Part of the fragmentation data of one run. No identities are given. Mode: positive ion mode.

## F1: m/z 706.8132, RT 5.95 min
- 380.3122 / 115
- 398.3231 / 659
- 399.2831 / 151
- 560.3042 / 999
- 561.2953 / 294
- 562.3032 / 104

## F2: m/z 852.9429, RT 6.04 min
- 398.3038 / 226
- 399.3327 / 58
- 706.4043 / 999
- 707.3580 / 497
- 708.3342 / 108

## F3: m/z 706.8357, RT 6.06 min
- 380.3004 / 113
- 398.3068 / 492
- 399.2843 / 81
- 560.3109 / 999
- 561.3373 / 392
- 562.3401 / 49

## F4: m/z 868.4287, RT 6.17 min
- 398.3261 / 103
- 465.0560 / 719
- 466.0506 / 266
- 706.3793 / 999
- 707.3204 / 476
- 708.4273 / 80
- 722.3712 / 215
- 723.3777 / 134
- 848.4561 / 91
- 850.3928 / 90

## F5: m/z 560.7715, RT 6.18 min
- 195.1633 / 471
- 223.1345 / 717
- 398.2896 / 817
- 399.2131 / 347
- 524.1329 / 340
- 540.9677 / 415
- 541.2277 / 393
- 542.1565 / 999
- 543.1184 / 893
- 544.0719 / 525

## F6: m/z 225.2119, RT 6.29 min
- 206.9937 / 999
- 207.9960 / 143
- 208.1858 / 61
- 208.9906 / 68

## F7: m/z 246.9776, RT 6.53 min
- 120.0823 / 372
- 199.1065 / 322
- 200.1897 / 188
- 201.0750 / 857
- 202.1035 / 179
- 203.0854 / 161
- 209.1126 / 362
- 216.9801 / 218
- 227.0485 / 999
- 228.1123 / 374

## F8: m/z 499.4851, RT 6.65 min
- 255.0832 / 190
- 273.1105 / 351
- 291.0905 / 344
- 309.0760 / 655
- 427.1165 / 198
- 445.1761 / 874
- 446.2312 / 184
- 463.1985 / 701
- 481.0966 / 999
- 482.1414 / 164

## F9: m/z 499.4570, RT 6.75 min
- 285.0998 / 352
- 291.1163 / 261
- 309.0668 / 228
- 377.0833 / 249
- 431.0081 / 318
- 445.1911 / 417
- 463.1673 / 691
- 480.1860 / 261
- 481.1022 / 999
- 482.1311 / 330

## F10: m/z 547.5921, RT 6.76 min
- 299.9696 / 79
- 359.9680 / 271
- 361.9711 / 129
- 419.9971 / 999
- 420.9828 / 176
- 422.0241 / 485
- 501.9424 / 209
- 516.9879 / 62
- 528.2076 / 111
- 529.0068 / 93

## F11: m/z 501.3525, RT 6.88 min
- 273.1124 / 208
- 291.1094 / 350
- 309.1353 / 280
- 429.2181 / 334
- 447.2156 / 973
- 448.1737 / 317
- 465.1508 / 996
- 466.1999 / 222
- 483.1872 / 999
- 484.2332 / 274

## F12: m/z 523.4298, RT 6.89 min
- 349.0880 / 999
- 350.1846 / 124
- 367.0901 / 258
- 465.0069 / 86
- 466.1586 / 185
- 467.0861 / 79
- 477.1470 / 54
- 478.1418 / 76
- 493.3972 / 49
- 505.1589 / 53

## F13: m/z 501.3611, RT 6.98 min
- 273.0731 / 151
- 291.1226 / 169
- 309.1127 / 205
- 429.2293 / 135
- 431.9719 / 328
- 432.9560 / 999
- 447.1936 / 368
- 465.2179 / 460
- 466.1740 / 110
- 483.1471 / 614

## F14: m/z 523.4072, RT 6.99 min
- 267.0520 / 855
- 268.0086 / 288
- 337.1148 / 260
- 349.0503 / 999
- 367.1035 / 441
- 466.0690 / 426
- 466.2687 / 120
- 467.1559 / 140
- 478.1209 / 155
- 505.3188 / 132

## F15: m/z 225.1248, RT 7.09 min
- 160.9324 / 43
- 206.9798 / 999
- 207.9659 / 54

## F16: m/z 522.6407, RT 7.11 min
- 461.2039 / 142
- 467.1606 / 999
- 468.1400 / 230
- 479.1803 / 486
- 480.1846 / 149

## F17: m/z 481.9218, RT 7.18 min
- 273.1276 / 801
- 291.0822 / 638
- 307.0584 / 320
- 309.1049 / 327
- 429.2326 / 305
- 447.2087 / 999
- 462.1346 / 151
- 463.1381 / 218
- 464.2181 / 129
- 465.1886 / 739

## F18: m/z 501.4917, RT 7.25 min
- 273.1333 / 277
- 291.0947 / 339
- 309.1181 / 439
- 327.1175 / 628
- 447.2059 / 637
- 448.2301 / 210
- 465.2035 / 889
- 466.1860 / 209
- 483.1763 / 999
- 484.1768 / 250

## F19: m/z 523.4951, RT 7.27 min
- 269.0504 / 59
- 461.1844 / 116
- 467.1650 / 999
- 468.1601 / 277
- 469.1619 / 77
- 479.2017 / 556
- 480.1875 / 160
- 505.1851 / 73

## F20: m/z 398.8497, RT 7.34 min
- 201.0994 / 183
- 297.0760 / 152
- 335.1234 / 191
- 339.0360 / 281
- 355.1647 / 175
- 363.2076 / 334
- 379.1630 / 786
- 380.2564 / 292
- 381.1096 / 999
- 388.7284 / 287

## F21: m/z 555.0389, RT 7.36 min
- 482.0963 / 316
- 483.0509 / 424
- 492.0923 / 999
- 493.1171 / 410
- 510.1075 / 958
- 510.7048 / 300
- 511.1100 / 560
- 535.1571 / 308
- 537.0978 / 675
- 538.1375 / 281

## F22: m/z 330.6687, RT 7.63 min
- 241.1921 / 63
- 266.2316 / 548
- 267.2163 / 80
- 284.2434 / 999
- 285.2269 / 280
- 312.2111 / 415
- 313.1716 / 78
- 314.2160 / 61

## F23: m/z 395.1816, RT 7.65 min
- 243.1005 / 751
- 291.0833 / 271
- 307.1433 / 253
- 331.1873 / 339
- 335.1431 / 285
- 337.0871 / 292
- 349.1323 / 417
- 359.1523 / 265
- 375.1417 / 242
- 377.1593 / 999

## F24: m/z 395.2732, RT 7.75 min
- 243.0914 / 617
- 291.1136 / 387
- 293.1402 / 311
- 307.1456 / 391
- 331.1278 / 644
- 335.1423 / 470
- 349.1733 / 688
- 359.1426 / 517
- 377.1726 / 999
- 378.0520 / 288

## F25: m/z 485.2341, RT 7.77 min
- 257.1528 / 123
- 275.1237 / 172
- 293.0498 / 408
- 311.0970 / 219
- 431.2439 / 214
- 432.2553 / 113
- 449.2475 / 511
- 450.2385 / 144
- 467.1295 / 999
- 468.1802 / 157

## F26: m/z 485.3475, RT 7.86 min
- 275.1083 / 163
- 292.7852 / 133
- 293.0671 / 221
- 311.0811 / 405
- 431.2336 / 145
- 449.1891 / 564
- 450.1677 / 138
- 466.2345 / 101
- 467.1775 / 999
- 468.1766 / 221

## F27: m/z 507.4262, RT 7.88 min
- 251.0913 / 837
- 279.0668 / 452
- 421.1960 / 999
- 463.1931 / 711
- 464.1942 / 291
- 466.0764 / 459
- 471.2142 / 539
- 473.1342 / 366
- 489.1552 / 634
- 491.1676 / 372

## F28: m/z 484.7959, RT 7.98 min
- 273.1702 / 127
- 291.0815 / 220
- 309.0948 / 999
- 310.0875 / 185
- 447.1860 / 708
- 448.1978 / 201
- 449.2217 / 88
- 465.1684 / 489
- 466.1380 / 121
- 467.1755 / 181

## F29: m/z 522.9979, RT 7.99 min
- 307.0680 / 104
- 367.0230 / 114
- 437.1495 / 155
- 467.1743 / 558
- 468.1268 / 125
- 479.1930 / 170
- 503.1405 / 392
- 504.1608 / 188
- 505.2017 / 999
- 506.1796 / 255

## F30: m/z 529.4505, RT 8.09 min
- 291.1006 / 215
- 309.1190 / 229
- 327.1012 / 312
- 475.2663 / 320
- 476.2322 / 190
- 493.2220 / 812
- 494.1562 / 189
- 510.8604 / 228
- 511.1966 / 999
- 512.1470 / 363

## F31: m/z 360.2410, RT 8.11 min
- 312.2313 / 55
- 313.1150 / 51
- 323.2167 / 51
- 340.2465 / 312
- 341.1740 / 420
- 342.0220 / 999
- 343.0131 / 109

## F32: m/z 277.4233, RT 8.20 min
- 135.1302 / 222
- 147.1152 / 225
- 171.1476 / 273
- 175.1006 / 353
- 207.1138 / 527
- 217.1509 / 636
- 221.1129 / 330
- 231.1856 / 326
- 241.1513 / 999
- 259.1518 / 951

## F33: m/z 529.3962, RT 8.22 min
- 291.1285 / 183
- 475.2635 / 363
- 484.2096 / 232
- 492.2679 / 200
- 493.2562 / 587
- 494.1806 / 244
- 510.2106 / 522
- 511.1590 / 999
- 512.2466 / 660
- 513.2115 / 361

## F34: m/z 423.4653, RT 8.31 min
- 295.0792 / 988
- 302.0218 / 392
- 321.1975 / 426
- 338.9656 / 335
- 341.0511 / 359
- 351.0959 / 449
- 369.0251 / 538
- 404.0526 / 496
- 406.1131 / 999
- 407.1062 / 574

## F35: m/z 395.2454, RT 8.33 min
- 225.0744 / 174
- 243.0823 / 999
- 309.1172 / 92
- 331.1934 / 171
- 335.1796 / 91
- 349.1884 / 298
- 350.1632 / 106
- 359.0932 / 121
- 376.2267 / 112
- 377.1809 / 480

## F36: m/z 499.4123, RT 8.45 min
- 271.1188 / 113
- 289.1032 / 184
- 307.0983 / 224
- 315.0921 / 82
- 427.1699 / 101
- 445.2104 / 503
- 446.2095 / 130
- 463.1789 / 999
- 464.1865 / 207
- 481.1762 / 258

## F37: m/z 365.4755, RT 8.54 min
- 225.1689 / 146
- 243.1776 / 187
- 251.1494 / 133
- 261.1166 / 178
- 269.1873 / 111
- 279.1281 / 436
- 280.1357 / 147
- 319.1808 / 145
- 347.1827 / 999
- 348.1675 / 272

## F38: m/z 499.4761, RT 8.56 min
- 271.0411 / 155
- 289.1299 / 145
- 307.1171 / 244
- 445.1874 / 464
- 463.1933 / 999
- 464.2077 / 198
- 480.2043 / 155
- 481.1640 / 568
- 482.2206 / 144
- 483.1777 / 154

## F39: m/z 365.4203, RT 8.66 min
- 213.1298 / 419
- 243.1467 / 227
- 251.1609 / 368
- 279.1811 / 510
- 291.1618 / 231
- 305.1300 / 226
- 319.2238 / 707
- 337.1937 / 313
- 347.1743 / 999
- 348.1735 / 254

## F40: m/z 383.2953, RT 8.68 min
- 213.1622 / 87
- 231.1373 / 139
- 243.1323 / 151
- 251.1573 / 77
- 319.2285 / 160
- 337.2100 / 145
- 347.2232 / 83
- 363.1816 / 142
- 365.1954 / 999
- 366.2037 / 163

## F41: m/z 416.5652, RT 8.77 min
- 119.1061 / 999
- 127.0300 / 120
- 133.0568 / 138
- 227.0688 / 291
- 229.1333 / 142
- 276.9679 / 126
- 295.0128 / 351
- 373.1681 / 225
- 397.1153 / 445
- 398.2562 / 115

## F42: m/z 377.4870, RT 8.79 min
- 245.2144 / 111
- 246.1138 / 108
- 303.1733 / 145
- 317.0806 / 189
- 319.1121 / 159
- 331.1913 / 716
- 341.1110 / 304
- 358.1872 / 245
- 359.1370 / 999
- 360.1555 / 150

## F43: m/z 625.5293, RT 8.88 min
- 211.0229 / 194
- 227.0559 / 126
- 409.1211 / 120
- 437.1523 / 999
- 438.0965 / 131
- 589.1018 / 186
- 606.1777 / 418
- 607.2076 / 364
- 608.2679 / 201
- 609.1576 / 262

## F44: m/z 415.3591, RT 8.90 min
- 119.0880 / 671
- 227.0516 / 249
- 237.0797 / 219
- 361.1396 / 332
- 373.1061 / 488
- 377.1656 / 223
- 379.1610 / 714
- 395.1836 / 337
- 396.1365 / 529
- 397.1603 / 999

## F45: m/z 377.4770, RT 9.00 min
- 279.1280 / 98
- 299.1114 / 105
- 317.1198 / 139
- 319.1476 / 97
- 331.1602 / 999
- 332.1558 / 373
- 341.1160 / 277
- 342.1409 / 81
- 359.1428 / 953
- 360.1431 / 218

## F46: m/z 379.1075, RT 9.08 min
- 275.1304 / 200
- 287.1597 / 56
- 293.1241 / 227
- 294.0807 / 51
- 305.1832 / 99
- 319.1326 / 108
- 333.1872 / 173
- 343.1596 / 67
- 361.1342 / 999
- 362.1613 / 197

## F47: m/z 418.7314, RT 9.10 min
- 184.0258 / 759
- 185.0468 / 93
- 197.0543 / 285
- 211.0736 / 218
- 212.0251 / 86
- 267.0959 / 387
- 268.0865 / 999
- 269.0540 / 563
- 375.1607 / 433
- 376.2225 / 102

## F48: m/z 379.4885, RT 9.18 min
- 243.1317 / 145
- 275.1196 / 193
- 293.1126 / 385
- 305.0952 / 115
- 333.1565 / 201
- 337.1794 / 296
- 343.1662 / 121
- 361.1534 / 999
- 362.1647 / 266
- 363.1829 / 181

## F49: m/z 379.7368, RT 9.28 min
- 243.1578 / 90
- 275.0783 / 265
- 287.2089 / 147
- 293.0956 / 403
- 294.1528 / 102
- 333.2134 / 174
- 343.1331 / 94
- 361.1648 / 999
- 362.1542 / 234
- 363.2218 / 158

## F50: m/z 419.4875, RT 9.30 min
- 184.0352 / 165
- 197.0036 / 50
- 267.0816 / 171
- 268.0954 / 238
- 269.0992 / 121
- 375.1942 / 999
- 376.1966 / 228
- 401.1236 / 59
- 403.1674 / 105

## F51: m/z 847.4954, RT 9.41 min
- 301.0264 / 213
- 405.0862 / 202
- 406.1025 / 999
- 407.0913 / 816
- 450.0341 / 242
- 451.0822 / 963
- 452.0781 / 250
- 455.1483 / 184
- 714.2282 / 326
- 803.1680 / 195

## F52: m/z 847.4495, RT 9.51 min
- 405.0980 / 273
- 406.0921 / 871
- 407.1139 / 490
- 450.0606 / 330
- 451.1109 / 999
- 455.1370 / 307
- 714.2587 / 451
- 715.2816 / 221
- 758.1307 / 174
- 828.3956 / 268

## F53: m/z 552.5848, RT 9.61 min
- 326.1694 / 213
- 340.2133 / 146
- 394.3191 / 158
- 411.2747 / 321
- 439.2311 / 999
- 440.2221 / 194
- 453.2544 / 343
- 507.3097 / 573
- 524.3364 / 590
- 525.3021 / 189

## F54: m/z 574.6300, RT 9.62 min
- 320.1657 / 58
- 433.2757 / 414
- 434.3441 / 121
- 447.2750 / 55
- 460.2799 / 61
- 461.2567 / 76
- 546.3301 / 999
- 547.3075 / 282
- 548.3165 / 41

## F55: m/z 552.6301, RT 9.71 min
- 394.2172 / 208
- 411.3260 / 301
- 439.2850 / 999
- 440.2074 / 381
- 453.2611 / 544
- 507.2455 / 619
- 508.2804 / 277
- 517.2308 / 320
- 524.2986 / 764
- 535.2142 / 934

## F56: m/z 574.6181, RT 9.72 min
- 433.2816 / 430
- 434.2172 / 95
- 447.2807 / 105
- 461.2454 / 69
- 546.3535 / 999
- 547.3271 / 287
- 554.9862 / 68
- 555.2631 / 87
- 556.1583 / 105
- 557.2656 / 96

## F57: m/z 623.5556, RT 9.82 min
- 369.0890 / 319
- 376.1216 / 280
- 423.1607 / 999
- 457.4038 / 289
- 551.2127 / 485
- 569.2224 / 412
- 604.1548 / 547
- 605.2039 / 479
- 605.9625 / 251
- 607.1375 / 396

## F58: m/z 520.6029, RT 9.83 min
- 184.0327 / 326
- 502.2849 / 999
- 503.2286 / 280
- 504.2665 / 56

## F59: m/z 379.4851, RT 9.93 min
- 265.1378 / 63
- 275.0586 / 251
- 287.1686 / 77
- 293.0969 / 399
- 305.1462 / 85
- 319.1533 / 88
- 333.1401 / 122
- 343.1452 / 75
- 361.1627 / 999
- 362.1823 / 231

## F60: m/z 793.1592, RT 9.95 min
- 275.0632 / 331
- 309.0945 / 276
- 322.1699 / 208
- 333.2094 / 205
- 343.2377 / 402
- 361.1708 / 999
- 378.8921 / 184
- 379.1567 / 288
- 595.9906 / 244
- 775.4203 / 218

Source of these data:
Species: Fungi
Instrument: amaZon X
Study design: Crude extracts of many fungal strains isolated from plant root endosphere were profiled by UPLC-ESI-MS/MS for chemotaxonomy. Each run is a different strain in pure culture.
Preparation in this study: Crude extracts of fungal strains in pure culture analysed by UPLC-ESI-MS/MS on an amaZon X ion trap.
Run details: material: crude extract of pure fungal culture; setting: root endosphere isolate; method: UPLC-ESI-MS/MS, amaZon X
Project: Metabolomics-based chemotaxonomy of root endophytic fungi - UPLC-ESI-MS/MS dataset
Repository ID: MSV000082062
